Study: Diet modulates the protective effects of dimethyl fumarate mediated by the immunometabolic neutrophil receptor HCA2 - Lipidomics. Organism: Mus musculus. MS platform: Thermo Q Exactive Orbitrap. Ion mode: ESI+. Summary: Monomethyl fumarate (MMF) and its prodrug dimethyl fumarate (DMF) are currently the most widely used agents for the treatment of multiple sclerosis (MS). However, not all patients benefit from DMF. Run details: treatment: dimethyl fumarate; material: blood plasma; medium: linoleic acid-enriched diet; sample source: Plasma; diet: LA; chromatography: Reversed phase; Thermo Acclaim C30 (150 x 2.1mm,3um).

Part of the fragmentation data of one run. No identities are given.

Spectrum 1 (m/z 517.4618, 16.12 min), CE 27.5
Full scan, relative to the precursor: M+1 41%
517.4645:100 209.1189:8 204.8758:8 191.1075:11 91.9538:14 91.9488:11 57.0703:9 53.0603:5

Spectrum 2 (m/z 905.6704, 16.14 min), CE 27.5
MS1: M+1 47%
869.3020:15 764.5879:53 640.6011:89 480.2578:14 418.1272:14 372.7216:12 184.0735:100 146.9823:20 95.9999:16 91.9507:62 86.0969:40

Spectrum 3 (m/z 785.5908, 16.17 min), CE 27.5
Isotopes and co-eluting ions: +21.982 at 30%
481.0101:5 458.1329:5 340.2917:9 339.2880:8 185.0775:14 184.0741:100 91.9515:25 55.9963:4 54.9493:4

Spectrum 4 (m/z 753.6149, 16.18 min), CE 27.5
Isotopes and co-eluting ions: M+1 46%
748.6941:16 184.0743:100 102.8923:15 91.9517:60 71.0816:14

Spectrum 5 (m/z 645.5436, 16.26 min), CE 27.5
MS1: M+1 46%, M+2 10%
645.5435:100 550.1153:5 445.0343:5 355.7208:6 300.9884:5 91.9522:16 90.1143:5 89.9614:4 71.0858:5

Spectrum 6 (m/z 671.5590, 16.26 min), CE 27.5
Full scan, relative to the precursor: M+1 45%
671.5594:100 222.0712:4 203.8967:4 99.0351:4 91.9539:15 91.9476:7 83.0052:4 66.0983:4 53.0491:3

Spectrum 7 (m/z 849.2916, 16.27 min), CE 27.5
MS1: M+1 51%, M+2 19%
813.3313:32 666.6186:44 620.6998:30 581.3766:28 390.8976:28 268.1367:27 240.0964:31 239.0956:84 226.0464:35 225.0441:69 167.0566:43 146.9822:29 91.9499:100 91.0576:22 63.8839:19

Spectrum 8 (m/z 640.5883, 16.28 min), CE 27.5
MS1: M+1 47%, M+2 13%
444.1549:49 406.3155:52 351.3657:50 209.9182:50 106.0302:46 91.9549:97 91.9490:100

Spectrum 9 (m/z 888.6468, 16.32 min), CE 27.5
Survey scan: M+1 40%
820.6618:100 540.0837:22 487.1099:21 310.3446:19 279.0367:19 212.0592:19 113.8389:18 91.9541:45 73.0462:15

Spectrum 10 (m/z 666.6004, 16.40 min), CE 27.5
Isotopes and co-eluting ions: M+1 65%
648.6312:36 321.0940:25 300.2910:37 282.2807:51 264.2697:34 211.7968:29 189.0194:25 91.9519:100 77.0616:22 60.0448:66 51.0606:18

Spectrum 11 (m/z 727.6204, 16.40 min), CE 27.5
565.0403:48 526.7537:42 434.9749:52 157.0011:44 91.9543:73 91.9485:100

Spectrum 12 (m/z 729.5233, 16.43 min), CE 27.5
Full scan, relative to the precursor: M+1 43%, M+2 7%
661.5405:100 661.4285:4 461.3604:27 439.3801:31 183.1753:6 109.1015:4 95.0858:4 91.9520:12 90.9770:9

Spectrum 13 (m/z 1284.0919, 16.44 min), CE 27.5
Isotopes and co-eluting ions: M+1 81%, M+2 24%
661.5397:100 645.5423:36 461.3626:21 439.3785:18 347.6704:5 264.3111:6 149.9678:5 91.9527:41 89.0365:6

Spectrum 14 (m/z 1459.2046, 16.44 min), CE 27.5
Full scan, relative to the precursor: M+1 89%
1344.3063:6 820.6653:100 705.3898:5 308.7494:4 258.7331:5 149.8822:4

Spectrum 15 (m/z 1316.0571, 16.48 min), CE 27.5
1199.0149:17 745.6073:18 677.6248:32 676.6161:26 460.4960:15 444.3863:19 293.3567:16 285.9406:17 91.9515:100

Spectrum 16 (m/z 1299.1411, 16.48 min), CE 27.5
661.5409:100 467.4095:4 461.3624:18 441.3848:4 440.3830:4 439.3799:19 411.3488:4 183.1759:4 91.9518:4

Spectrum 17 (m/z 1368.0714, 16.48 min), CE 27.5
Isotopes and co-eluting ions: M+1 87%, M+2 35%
1230.7836:6 661.5418:100 570.5828:6 461.3607:15 439.3816:9 286.8547:5 202.0704:5

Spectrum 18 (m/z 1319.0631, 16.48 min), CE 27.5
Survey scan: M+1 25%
477.7964:52 341.8477:45 91.9542:95 91.9483:100

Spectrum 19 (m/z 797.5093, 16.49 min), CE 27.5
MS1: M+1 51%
638.1161:57 543.8436:44 412.6668:58 404.0562:45 184.0742:57 91.9548:100 91.9489:91 75.0106:43

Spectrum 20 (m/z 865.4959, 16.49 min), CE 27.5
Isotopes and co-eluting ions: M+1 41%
837.4938:29 679.5480:29 310.7702:29 210.0042:21 158.9647:100 123.9728:22 91.9532:71 90.9770:99

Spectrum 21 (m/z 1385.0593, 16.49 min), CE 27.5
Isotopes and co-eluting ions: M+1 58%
1203.0236:24 1103.7979:25 744.7942:31 661.5417:100 425.9380:24

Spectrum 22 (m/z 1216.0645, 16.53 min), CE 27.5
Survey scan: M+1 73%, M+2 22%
1081.4974:8 928.4155:7 775.3041:8 661.5396:100 577.5184:57 461.3600:13 439.3804:19 306.3387:7 176.9528:6 106.9599:6 91.9507:30 91.9208:6

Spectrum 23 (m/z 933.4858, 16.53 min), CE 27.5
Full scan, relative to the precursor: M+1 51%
849.3943:39 449.9417:42 382.9055:37 364.7151:38 295.2581:42 279.2367:35 268.0300:39 226.9524:100 158.9649:66 91.9490:62 90.9770:85 75.0431:32

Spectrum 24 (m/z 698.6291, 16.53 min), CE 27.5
252.1310:10 208.7847:10 150.0138:11 91.9537:22 91.9488:16 60.0813:100 60.0563:40 51.9905:8 50.0412:8

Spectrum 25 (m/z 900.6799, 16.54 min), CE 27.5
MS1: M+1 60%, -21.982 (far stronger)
792.4815:57 706.8970:66 490.8246:63 473.3034:60 244.8863:54 199.1053:48 194.7827:46 146.9823:94 91.9541:100 91.9483:99 86.0970:59 64.0767:45

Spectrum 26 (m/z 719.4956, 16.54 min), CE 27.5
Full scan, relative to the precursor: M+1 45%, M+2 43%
661.5422:19 130.1254:8 91.9497:13 80.9482:100

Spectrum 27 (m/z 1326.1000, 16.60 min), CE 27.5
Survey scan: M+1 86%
687.5558:100 661.5397:54 543.4426:7 521.4594:5 487.3757:8 465.3942:8 461.3610:7 439.3789:7 433.3322:4 405.3003:9 383.3168:9 183.1757:3

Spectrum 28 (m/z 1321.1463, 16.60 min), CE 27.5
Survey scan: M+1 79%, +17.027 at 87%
672.6160:79 671.6140:73 670.6169:31 521.4535:37 465.3925:39 439.3780:34 391.9026:22 383.3173:33 263.9138:21 183.1747:21 91.9518:100

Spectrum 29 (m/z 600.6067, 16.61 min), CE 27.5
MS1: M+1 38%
571.7266:9 518.7856:9 505.0064:8 442.9584:7 252.2690:100 142.8245:8 134.9144:7 108.9874:8 91.9499:16 69.9192:7 66.0323:6 63.0732:6

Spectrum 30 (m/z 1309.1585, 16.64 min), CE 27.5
670.6130:100 661.5394:8

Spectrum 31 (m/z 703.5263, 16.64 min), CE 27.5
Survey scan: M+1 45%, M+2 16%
662.5409:100 657.3441:18 549.6278:20 496.4337:19 494.0745:23 199.9600:20 184.0739:67 107.9875:18 95.9527:15 91.9545:29 91.9485:44

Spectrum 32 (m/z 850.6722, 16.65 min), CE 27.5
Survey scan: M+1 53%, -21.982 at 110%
850.6769:100 791.5927:5 698.3813:4 698.2459:4 348.7364:4 246.8831:3 184.0740:26 146.9817:6 91.9538:11 91.9476:6 86.0967:5

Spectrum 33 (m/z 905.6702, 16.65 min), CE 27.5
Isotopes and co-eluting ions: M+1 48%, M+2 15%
837.6776:23 778.6039:63 654.6174:100 397.3518:13 380.2401:10 314.0047:12 258.2007:11 184.0741:68 162.8421:10 146.9818:17 91.9498:37 86.0967:39

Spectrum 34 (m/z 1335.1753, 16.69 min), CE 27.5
1202.9877:4 788.1766:4 718.5466:4 713.5657:16 687.5520:16 670.6119:100 644.5953:30 440.7751:4 307.3285:4

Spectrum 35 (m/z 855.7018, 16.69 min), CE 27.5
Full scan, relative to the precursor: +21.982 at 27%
623.8589:3 241.8053:3 186.0777:3 185.0768:11 184.0739:100 91.9550:5 91.9487:7

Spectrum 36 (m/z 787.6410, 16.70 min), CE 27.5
787.6384:9 321.2385:4 185.0776:9 184.0738:100 91.9496:7 86.0968:4

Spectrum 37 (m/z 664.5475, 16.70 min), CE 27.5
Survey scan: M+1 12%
664.5427:55 552.3309:52 496.2674:88 495.2661:38 429.3260:38 91.9558:32 91.9506:100

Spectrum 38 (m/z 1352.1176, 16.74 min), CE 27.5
713.5720:100 687.5512:16 661.5387:27 644.2842:4 629.8575:4 541.4232:10 519.4380:5 513.3873:8 433.3298:11 411.3467:7

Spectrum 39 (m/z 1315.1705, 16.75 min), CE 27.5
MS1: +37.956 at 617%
677.6224:88 676.6222:63 654.6135:30 177.9289:22 142.9244:21 136.1387:20 91.9516:100

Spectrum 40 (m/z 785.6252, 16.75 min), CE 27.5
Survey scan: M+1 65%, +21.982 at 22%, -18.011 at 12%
377.3245:6 338.2777:7 337.9358:7 337.2755:14 265.2083:6 184.0740:100 91.9522:23

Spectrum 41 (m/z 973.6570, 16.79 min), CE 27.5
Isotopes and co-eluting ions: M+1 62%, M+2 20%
837.6829:17 778.6100:72 778.4714:4 654.6179:100 614.6330:3 146.9822:14 91.9543:7 91.9482:3 86.0966:22

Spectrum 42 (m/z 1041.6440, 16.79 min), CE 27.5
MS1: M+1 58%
900.0154:5 837.6831:40 778.6107:84 712.4386:5 654.6201:100 554.1008:6 236.1331:4 146.9819:13 93.0759:4 91.9515:18 86.0965:21 73.0710:3

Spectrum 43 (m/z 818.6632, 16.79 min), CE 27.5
186.0784:17 185.0776:27 184.0740:100 86.0966:4

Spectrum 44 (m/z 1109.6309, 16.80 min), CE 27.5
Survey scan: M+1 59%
837.6840:45 778.6117:89 778.4935:8 654.6164:100 621.9736:7 378.4101:6 180.9653:7 156.0189:7 146.9818:7 133.0481:8 91.9506:22 86.0967:19

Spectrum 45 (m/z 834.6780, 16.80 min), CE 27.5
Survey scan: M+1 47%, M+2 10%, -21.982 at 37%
834.6816:100 609.2492:4 564.8761:4 545.1747:4 316.9563:4 295.2996:4 184.0741:25 91.9527:7

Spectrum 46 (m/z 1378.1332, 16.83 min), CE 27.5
779.6218:26 778.6071:37 743.4930:26 713.5666:100 687.5518:42 654.6141:77 238.0706:26 201.8955:22 104.1077:28

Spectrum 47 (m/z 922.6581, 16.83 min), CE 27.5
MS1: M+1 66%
837.6767:27 778.6130:66 724.4419:8 654.6164:100 651.2902:8 463.7401:8 359.6628:8 257.1791:8 185.0777:9 184.0740:33 149.1127:8 146.9826:13 91.9525:32 86.0965:25

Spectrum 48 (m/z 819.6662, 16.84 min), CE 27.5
187.0819:6 186.0784:22 185.0774:26 184.0740:100 91.9504:6 86.0967:4

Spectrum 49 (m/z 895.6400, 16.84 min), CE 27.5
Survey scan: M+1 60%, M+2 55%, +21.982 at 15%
837.6819:12 778.6123:81 654.6192:100 447.8701:9 184.0747:19 146.9823:16 114.0142:7 91.9549:16 91.9488:23 86.0968:25 81.9873:9

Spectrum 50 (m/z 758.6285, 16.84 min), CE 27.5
411.3466:4 184.0741:100 91.9537:8

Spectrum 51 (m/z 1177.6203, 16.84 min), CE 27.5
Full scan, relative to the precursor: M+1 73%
876.2795:13 871.3163:12 837.6814:59 778.6098:100 654.6218:85 294.2527:10 133.0186:9 91.9499:36 86.0968:17

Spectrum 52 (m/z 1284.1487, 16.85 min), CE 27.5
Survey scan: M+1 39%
883.8717:26 645.5976:84 644.5941:100 470.8576:26 398.9658:25 244.9072:27 196.8987:26 91.9545:45 91.9486:52

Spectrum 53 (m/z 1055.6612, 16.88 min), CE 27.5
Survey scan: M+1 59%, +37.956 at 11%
837.6743:36 778.6133:100 654.6213:89 617.5718:20 338.7827:17 304.8192:16 179.9149:15 146.9828:23 91.9515:75 86.0965:18

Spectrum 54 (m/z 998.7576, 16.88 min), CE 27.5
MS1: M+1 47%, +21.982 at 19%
420.3237:31 361.2750:54 276.2921:26 219.1762:47 184.0736:29 165.1983:24 91.9531:100

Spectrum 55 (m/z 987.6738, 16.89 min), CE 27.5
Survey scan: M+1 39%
778.6121:74 667.8414:13 654.6165:100 516.4562:15 184.0738:46 146.9825:26 91.9533:22 91.9486:16 86.0969:28 84.0905:10

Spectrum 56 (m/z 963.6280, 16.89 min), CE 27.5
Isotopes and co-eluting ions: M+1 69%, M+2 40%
837.6836:29 778.6041:75 654.6142:100 525.3237:17 263.2037:17 184.0741:27 159.1342:19 102.9505:16 91.9523:59 86.0965:23

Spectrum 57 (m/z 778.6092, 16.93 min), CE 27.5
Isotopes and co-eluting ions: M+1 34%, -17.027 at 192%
677.5253:27 654.6224:100 377.1636:26 375.9018:21 373.2961:20 247.9083:22 195.9471:22 184.0756:31 181.0974:23 146.9824:35 91.9499:73 78.0714:21

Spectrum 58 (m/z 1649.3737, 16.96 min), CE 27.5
1205.0192:7 837.6846:40 836.6870:37 835.6874:37 834.6848:27 803.7542:7 778.6125:80 654.6188:100 614.6074:5 543.4680:6 396.5486:5 333.5710:5 146.9818:5

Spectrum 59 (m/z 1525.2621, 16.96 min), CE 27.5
1205.7350:11 1002.0229:11 835.6890:94 834.6855:100 623.3428:11 586.8411:12 564.9406:11 297.4737:11 135.4318:10 131.4408:10

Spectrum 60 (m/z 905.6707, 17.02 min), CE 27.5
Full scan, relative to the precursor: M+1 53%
837.6805:17 778.6124:70 654.6191:100 654.5109:5 184.0738:18 146.9822:13 91.9549:4 91.9491:5 86.0967:25
